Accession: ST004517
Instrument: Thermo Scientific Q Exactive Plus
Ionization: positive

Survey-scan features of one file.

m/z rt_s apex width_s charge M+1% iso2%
454.292 798 1.3e6 4 1 22 -
556.404 798 8.3e5 6 1 30 -
715.519 798 5.5e5 8 1 43 -
644.457 798 3.2e6 6 1 35 15
732.546 798 2.8e6 8 1 40 11
196.151 798 1.0e6 2 - - -
624.442 798 5.0e5 6 2 63 -
255.232 799 2.2e6 3 - - -
556.369 799 1.6e6 5 1 28 -
512.379 799 1.1e6 5 1 32 -
496.339 800 5.5e5 3 1 25 -
602.429 800 5.0e5 6 2 77 -
468.353 801 2.0e6 3 1 23 -
410.311 801 6.5e5 2 - - -
366.285 801 6.5e5 3 - - -
322.259 801 5.7e5 2 - - -
454.337 801 4.5e5 3 - - -
424.326 802 3.1e6 3 1 23 -
643.142 802 2.7e6 3 1 36 -
621.160 802 2.2e6 3 1 37 -
580.416 802 7.1e5 6 2 58 -
429.282 802 5.9e5 3 - - -
279.232 802 4.8e5 4 - - -
380.300 802 2.3e6 3 1 20 -
558.402 802 8.9e5 6 2 55 -
454.388 802 8.0e5 3 - - -
385.256 802 7.6e5 3 - - -
363.274 802 6.7e5 3 - - -
383.330 802 6.3e5 3 - - -
336.274 802 5.8e5 4 - - -
267.172 802 4.8e5 3 - - -
319.248 802 4.5e5 4 - - -
536.389 803 1.1e6 6 2 49 -
358.368 803 6.9e5 5 1 24 -
534.451 803 4.9e5 3 - - -
341.230 803 4.9e5 4 - - -
514.376 804 9.8e5 6 2 58 -
431.311 804 7.2e5 5 1 20 -
297.242 804 5.8e5 4 - - -
142.026 804 5.2e5 42 - - -
493.352 804 4.6e5 3 - - -
413.373 805 1.6e6 3 1 20 -
471.339 805 9.3e5 3 - - -
207.190 805 7.8e5 3 - - -
570.384 806 2.3e6 5 1 28 -
449.327 806 1.9e6 3 2 47 -
492.363 806 1.1e6 6 2 49 -
311.164 806 8.6e5 3 - - -
658.473 806 1.7e6 6 1 38 -
470.350 806 9.0e5 6 2 54 -
427.314 807 2.2e6 4 2 46 -
599.115 807 1.6e6 3 - - -
730.530 807 8.2e5 7 1 42 -
336.543 807 7.6e5 4 2 42 -
642.441 807 6.6e5 6 1 35 -
357.057 807 6.2e5 4 2 42 -
565.391 807 5.8e5 5 2 57 -
284.331 807 5.6e5 16 1 21 -
450.204 808 3.1e6 2 1 22 29
235.169 808 2.0e6 4 - - -
433.177 808 1.9e6 2 - - -
792.566 808 1.3e6 3 1 47 -
405.300 808 1.3e6 3 2 42 -
204.138 808 1.2e6 2 - - -
448.337 808 6.8e5 6 2 49 -
271.227 808 6.6e5 4 - - -
435.173 808 6.1e5 2 - - -
322.258 809 3.4e6 3 1 18 -
748.540 809 3.0e6 3 1 39 -
327.214 809 2.3e6 5 - - -
287.221 809 5.5e5 3 - - -
543.377 809 5.0e5 5 2 67 -
428.373 809 3.0e6 3 1 29 -
249.185 809 1.3e6 3 - - -
438.297 809 1.1e6 3 1 19 -
389.268 809 6.8e5 3 - - -
630.442 809 6.4e5 3 - - -
371.240 810 2.8e6 3 1 20 -
542.389 810 1.9e6 4 1 20 18
415.266 810 1.3e6 4 1 21 -
586.415 810 1.1e6 3 - - -
414.227 810 8.1e5 5 - - -
521.365 810 7.5e5 4 2 50 -
349.258 810 7.1e5 3 - - -
804.566 810 6.1e5 10 1 41 -
642.405 810 4.9e5 6 1 44 -
454.337 811 3.9e6 4 1 24 -
498.363 811 2.9e6 4 1 19 -
665.443 811 7.0e5 3 1 45 -
643.462 811 6.8e5 3 - - -
614.446 811 6.2e5 2 - - -
459.292 811 5.5e5 4 - - -
499.352 811 5.3e5 5 2 72 -
621.417 812 1.7e6 2 1 37 -
599.435 812 1.6e6 3 1 31 -
522.373 812 6.1e5 3 2 49 -
570.420 813 8.5e5 4 - - -
477.340 813 6.5e5 6 2 43 -
675.476 813 5.3e5 6 - - -
454.388 813 4.9e5 5 - - -
555.409 813 2.6e6 3 - - -
577.391 813 2.5e6 5 1 32 -
500.360 813 1.3e6 4 2 78 -
89.507 813 8.5e5 66 - - -
455.326 813 5.9e5 5 - - -
656.458 813 5.6e5 5 - - -
478.347 814 2.8e6 3 2 39 -
614.410 814 1.8e6 5 1 37 -
526.394 814 1.4e6 3 - - -
653.462 814 7.4e5 5 2 72 -
98.013 814 7.2e5 54 - - -
263.237 815 2.6e6 3 - - -
247.227 815 1.0e6 3 - - -
631.449 815 8.6e5 5 2 79 -
264.253 815 5.4e5 3 - - -
482.368 816 2.0e6 3 - - -
89.060 816 2.0e6 3 - - -
195.122 816 1.9e6 4 - - -
89.058 816 1.8e6 3 - - -
239.149 816 1.4e6 4 - - -
468.388 816 1.3e6 3 - - -
85.100 816 1.3e6 3 - - -
269.208 816 1.3e6 3 - - -
447.821 816 1.1e6 3 - - -
85.101 816 1.1e6 3 - - -
510.370 816 9.1e5 12 - - -
330.263 816 9.0e5 3 - - -
110.522 816 6.5e5 11 - - -
795.541 816 6.5e5 6 1 43 -
223.988 816 6.3e5 71 - - -
685.471 816 6.2e5 5 1 35 -
594.413 816 6.2e5 3 - - -
107.070 816 5.8e5 3 - - -
707.454 816 5.7e5 4 - - -
603.389 816 4.9e5 3 - - -
424.362 817 1.8e6 3 - - -
380.336 817 1.2e6 3 - - -
322.273 817 1.1e6 3 - - -
609.436 817 1.1e6 5 2 65 -
387.284 817 1.0e6 5 2 65 -
479.372 817 8.0e5 5 1 43 -
295.226 817 7.0e5 5 - - -
773.560 817 6.6e5 6 1 60 -
141.983 817 5.0e5 63 - - -
111.522 817 4.6e5 4 - - -
269.247 817 2.2e6 2 - - -
438.342 817 2.0e6 4 - - -
501.354 817 1.8e6 6 1 35 -
425.808 817 1.5e6 3 2 48 -
850.608 817 1.5e6 3 - - -
272.258 817 1.3e6 2 - - -
443.351 817 1.2e6 6 1 37 -
587.423 817 1.0e6 6 2 75 -
532.383 817 8.4e5 3 - - -
436.799 817 8.1e5 3 - - -
461.362 817 6.4e5 7 1 41 -
97.424 817 6.3e5 4 - - -
417.335 817 5.0e5 3 - - -
412.308 818 3.3e6 3 2 44 -
403.795 818 1.6e6 2 2 47 -
414.786 818 9.6e5 3 2 53 -
394.316 818 8.5e5 4 - - -
395.282 818 5.8e5 2 - - -
361.234 819 4.0e6 3 1 23 -
405.260 819 2.1e6 2 1 23 -
488.357 819 1.5e6 3 1 32 -
383.279 819 1.2e6 3 - - -
227.128 819 1.2e6 3 - - -
565.410 819 1.1e6 6 2 60 -
449.286 819 6.0e5 2 - - -
543.397 820 1.2e6 7 2 61 -
835.182 820 1.1e6 2 1 48 -
830.227 820 9.8e5 2 - - -
381.782 820 7.8e5 2 - - -
219.174 820 7.6e5 2 - - -
767.511 820 7.4e5 2 - - -
373.269 820 6.4e5 2 - - -
384.310 820 5.0e5 3 - - -
84.727 820 5.0e5 2 - - -
638.438 820 4.6e5 5 2 50 -
628.425 821 1.7e6 5 1 31 -
723.485 821 1.0e6 3 1 50 -
521.384 822 1.3e6 7 2 59 -
700.483 822 6.3e5 6 - - -
270.242 822 5.0e5 3 - - -
679.459 823 1.8e6 4 1 35 -
657.477 823 1.5e6 4 1 43 -
297.242 823 1.3e6 4 1 21 -
279.232 823 1.1e6 4 - - -
600.431 823 7.6e5 4 1 31 -
319.224 823 7.2e5 2 - - -
716.514 824 1.5e6 9 1 41 -
556.405 824 1.4e6 5 1 24 -
499.371 824 1.3e6 6 2 57 -
464.313 824 1.3e6 4 1 28 -
788.571 824 8.4e5 7 1 52 -
572.400 824 6.7e5 5 2 73 -
635.433 824 3.7e6 3 1 41 -
613.451 824 3.3e6 3 1 36 -
512.378 824 1.5e6 6 - - -
